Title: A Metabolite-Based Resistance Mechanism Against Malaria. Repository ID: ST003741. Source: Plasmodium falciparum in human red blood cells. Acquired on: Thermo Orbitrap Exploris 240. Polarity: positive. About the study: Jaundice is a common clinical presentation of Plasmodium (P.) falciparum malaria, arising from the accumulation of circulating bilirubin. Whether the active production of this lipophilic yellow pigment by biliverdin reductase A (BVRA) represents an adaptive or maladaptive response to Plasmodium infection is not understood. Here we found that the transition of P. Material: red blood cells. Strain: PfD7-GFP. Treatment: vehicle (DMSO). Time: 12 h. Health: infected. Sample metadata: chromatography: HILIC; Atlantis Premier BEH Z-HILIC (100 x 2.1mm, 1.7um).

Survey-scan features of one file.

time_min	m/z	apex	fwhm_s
16.19	723.383	2.0e5	9
16.19	889.468	1.9e5	17
16.19	839.831	1.8e5	14
16.19	794.367	1.8e5	6
16.19	802.207	1.8e5	11
16.19	847.439	1.6e5	13
16.19	779.972	1.5e5	7
16.21	757.601	4.9e5	24
16.21	795.367	2.0e5	5
16.21	837.165	1.9e5	6
16.21	60.044	1.4e5	46
16.22	799.052	3.8e5	14
16.22	839.664	3.1e5	23
16.22	794.103	2.9e5	7
16.22	798.526	2.8e5	18
16.22	846.996	2.5e5	17
16.22	850.111	2.5e5	22
16.22	758.000	2.3e5	18
16.22	759.099	1.7e5	7
16.22	805.424	1.6e5	8
16.22	813.057	1.3e5	6
16.22	760.349	1.1e5	6
16.22	79.021	1.1e5	22
16.24	889.821	5.3e5	46
16.24	721.382	5.0e5	38
16.24	796.368	4.9e5	12
16.24	759.551	4.8e5	30
16.24	894.289	3.8e5	52
16.24	893.760	3.3e5	11
16.24	756.599	3.1e5	9
16.24	796.684	2.4e5	10
16.24	836.441	2.0e5	16
16.24	714.558	1.7e5	24
16.24	88.556	1.7e5	77
16.25	796.315	4.8e5	14
16.25	893.935	4.2e5	15
16.25	799.891	3.7e5	23
16.25	894.172	3.6e5	29
16.25	793.998	3.4e5	9
16.25	843.275	3.2e5	42
16.25	839.610	3.2e5	23
16.25	793.945	3.0e5	4
16.25	805.687	2.9e5	7
16.25	893.587	2.5e5	7
16.25	850.058	1.7e5	10
16.25	886.113	1.5e5	6
16.25	98.961	1.1e5	8
16.27	795.525	3.2e5	7
16.27	838.553	2.6e5	18
16.27	723.144	2.3e5	16
16.27	802.470	2.1e5	16
16.27	887.585	2.1e5	24
16.27	796.631	1.9e5	18
16.27	885.523	1.9e5	7
16.27	893.702	1.6e5	18
16.27	887.822	1.6e5	10
16.27	805.528	1.6e5	8
16.28	896.582	3.6e5	27
16.28	887.289	3.5e5	11
16.28	842.054	3.4e5	37
16.28	892.879	2.9e5	25
16.28	889.056	2.7e5	17
16.28	892.468	2.1e5	12
16.28	888.759	2.0e5	4
16.28	894.407	2.0e5	14
16.28	756.949	1.9e5	21
16.28	885.290	1.8e5	11
16.28	721.621	1.3e5	7
16.30	796.104	3.5e5	19
16.30	890.293	2.2e5	51
16.30	805.582	1.6e5	10
16.32	759.601	4.5e5	6
16.32	802.314	2.4e5	18
16.32	794.261	2.3e5	13
16.32	839.998	2.1e5	11
16.32	759.800	1.6e5	7
16.33	893.995	4.5e5	7
16.33	885.466	3.0e5	10
16.33	837.830	2.7e5	12
16.33	843.163	2.3e5	15
16.33	761.346	1.4e5	6
16.33	846.495	1.1e5	10
16.33	256.175	1.1e5	6
16.35	840.888	3.1e5	24
16.35	889.174	2.4e5	21
16.35	795.419	2.1e5	6
16.35	755.099	1.7e5	20
16.35	795.209	1.7e5	9
16.35	795.104	1.5e5	7
16.35	98.968	1.4e5	16
16.36	842.109	4.4e5	8
16.36	836.940	2.1e5	9
16.36	846.164	2.0e5	15
16.36	882.520	1.9e5	16
16.36	793.155	1.5e5	8
16.36	837.552	1.4e5	11
16.36	428.036	1.2e5	26
16.38	796.737	4.0e5	13
16.38	721.096	3.9e5	11
16.38	798.946	3.0e5	13
